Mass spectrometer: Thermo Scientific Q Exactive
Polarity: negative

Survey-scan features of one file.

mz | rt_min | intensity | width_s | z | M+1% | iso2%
633.035 | 5.84 | 4.2e7 | 10 | 1 | 17 | 3
715.038 | 5.84 | 3.0e7 | 9 | 1 | 18 | 4
797.041 | 5.84 | 1.6e7 | 8 | 1 | 18 | 5
879.043 | 5.84 | 9.2e6 | 7 | 1 | 24 | 5
961.046 | 5.84 | 4.4e6 | 7 | 1 | 27 | 8
838.042 | 5.84 | 3.0e6 | 7 | 1 | 15 | -
756.039 | 5.84 | 2.5e6 | 7 | 1 | 18 | -
838.544 | 5.84 | 1.5e6 | 7 | - | - | -
387.269 | 5.84 | 1.4e6 | 13 | 1 | 7 | -
797.543 | 5.84 | 1.3e6 | 7 | 1 | 11 | -
879.546 | 5.84 | 1.2e6 | 6 | - | - | -
469.353 | 5.84 | 7.8e5 | 10 | 1 | 9 | -
686.017 | 5.84 | 7.0e5 | 15 | 1 | 13 | -
891.024 | 5.84 | 5.9e5 | 3 | - | - | -
142.075 | 5.84 | 4.9e5 | 5 | - | - | -
140.993 | 5.84 | 4.5e5 | 4 | - | - | -
551.446 | 5.84 | 4.4e5 | 4 | - | - | -
225.024 | 5.85 | 2.3e6 | 15 | - | - | -
920.044 | 5.85 | 2.0e6 | 6 | 1 | 26 | -
756.541 | 5.85 | 1.1e6 | 8 | 1 | 15 | -
920.546 | 5.85 | 9.6e5 | 7 | 1 | 24 | -
674.036 | 5.85 | 8.9e5 | 6 | 2 | 56 | -
455.014 | 5.85 | 5.4e5 | 6 | - | - | -
850.022 | 5.85 | 5.1e5 | 5 | - | - | -
140.963 | 5.87 | 1.0e7 | 3 | 1 | 4 | -
304.851 | 5.87 | 1.9e6 | 10 | 1 | 10 | -
222.912 | 5.87 | 1.7e6 | 10 | - | - | -
386.781 | 5.87 | 1.3e6 | 10 | 1 | 13 | -
468.702 | 5.87 | 6.3e5 | 10 | 1 | 11 | -
305.197 | 5.87 | 6.2e5 | 4 | - | - | -
223.129 | 5.87 | 6.0e5 | 4 | - | - | -
387.275 | 5.87 | 4.5e5 | 4 | - | - | -
550.615 | 5.87 | 3.8e5 | 8 | - | - | -
537.016 | 5.87 | 3.7e5 | 10 | - | - | -
140.963 | 5.88 | 9.9e6 | 9 | 1 | 4 | -
141.072 | 5.88 | 4.6e6 | 4 | - | - | -
891.024 | 5.88 | 4.3e5 | 10 | - | - | -
645.015 | 5.89 | 4.9e5 | 10 | - | - | -
390.034 | 5.89 | 4.7e5 | 8 | - | - | -
472.036 | 5.89 | 4.4e5 | 9 | - | - | -
224.023 | 5.90 | 1.2e7 | 16 | - | - | -
715.539 | 5.90 | 8.1e5 | 9 | - | - | -
961.547 | 5.90 | 7.5e5 | 7 | - | - | -
932.025 | 5.90 | 3.9e5 | 3 | - | - | -
141.017 | 5.91 | 8.6e8 | 21 | 1 | 5 | 1
768.020 | 5.91 | 6.0e5 | 10 | - | - | -
809.021 | 5.91 | 5.3e5 | 12 | 1 | 36 | -
727.018 | 5.91 | 5.2e5 | 15 | - | - | -
140.999 | 5.94 | 6.8e5 | 4 | - | - | -
141.036 | 5.94 | 5.8e5 | 3 | - | - | -
119.017 | 5.94 | 5.7e5 | 4 | - | - | -
140.993 | 5.94 | 5.1e5 | 10 | - | - | -
686.519 | 5.96 | 3.5e5 | 5 | - | - | -
143.991 | 5.97 | 1.2e6 | 4 | - | - | -
574.993 | 5.97 | 1.0e6 | 13 | - | - | -
656.996 | 5.97 | 9.6e5 | 14 | 1 | 17 | -
738.999 | 5.97 | 9.3e5 | 13 | 1 | 21 | -
903.005 | 5.97 | 7.2e5 | 11 | 1 | 20 | -
446.063 | 5.97 | 6.2e5 | 15 | - | - | -
141.070 | 5.99 | 9.6e6 | 8 | - | - | -
492.990 | 5.99 | 7.7e5 | 16 | - | - | -
389.291 | 5.99 | 4.1e5 | 68 | - | - | -
364.060 | 6.00 | 7.2e5 | 15 | - | - | -
99.006 | 6.00 | 7.0e5 | 3 | - | - | -
528.066 | 6.00 | 3.9e5 | 10 | - | - | -
200.054 | 6.01 | 3.8e6 | 16 | 1 | 8 | -
345.015 | 6.01 | 2.7e6 | 15 | 1 | 10 | -
263.012 | 6.01 | 1.9e6 | 15 | - | - | -
427.018 | 6.01 | 1.6e6 | 14 | - | - | -
116.973 | 6.01 | 1.0e6 | 7 | - | - | -
304.853 | 6.01 | 9.7e5 | 3 | 1 | 6 | -
305.196 | 6.01 | 9.7e5 | 6 | - | - | -
509.021 | 6.01 | 9.3e5 | 13 | 1 | 18 | -
821.002 | 6.01 | 8.4e5 | 13 | - | - | -
410.987 | 6.01 | 8.1e5 | 13 | - | - | -
143.023 | 6.01 | 6.8e5 | 19 | - | - | -
386.784 | 6.01 | 5.4e5 | 3 | - | - | -
985.007 | 6.01 | 4.7e5 | 16 | 1 | 27 | -
140.963 | 6.02 | 8.7e6 | 3 | 1 | 4 | -
222.914 | 6.02 | 1.1e6 | 3 | - | - | -
282.057 | 6.02 | 7.7e5 | 14 | - | - | -
138.988 | 6.03 | 4.6e5 | 25 | - | - | -
141.070 | 6.04 | 7.9e6 | 4 | - | - | -
181.009 | 6.05 | 1.1e6 | 16 | - | - | -
83.025 | 6.05 | 5.9e5 | 5 | - | - | -
89.024 | 6.05 | 5.6e5 | 12 | - | - | -
119.035 | 6.06 | 9.1e5 | 6 | - | - | -
75.008 | 6.07 | 7.2e5 | 10 | - | - | -
299.006 | 6.07 | 5.2e5 | 26 | - | - | -
381.009 | 6.07 | 3.8e5 | 15 | - | - | -
99.006 | 6.08 | 8.7e5 | 3 | - | - | -
116.973 | 6.09 | 6.5e5 | 6 | - | - | -
105.989 | 6.11 | 7.0e5 | 4 | - | - | -
141.070 | 6.12 | 5.8e6 | 3 | - | - | -
126.905 | 6.13 | 6.1e5 | 5 | - | - | -
129.056 | 6.13 | 4.3e5 | 12 | - | - | -
140.963 | 6.14 | 7.0e6 | 8 | - | - | -
99.006 | 6.14 | 6.8e5 | 3 | - | - | -
390.001 | 6.14 | 3.8e5 | 12 | - | - | -
143.991 | 6.15 | 3.6e6 | 7 | 1 | 3 | -
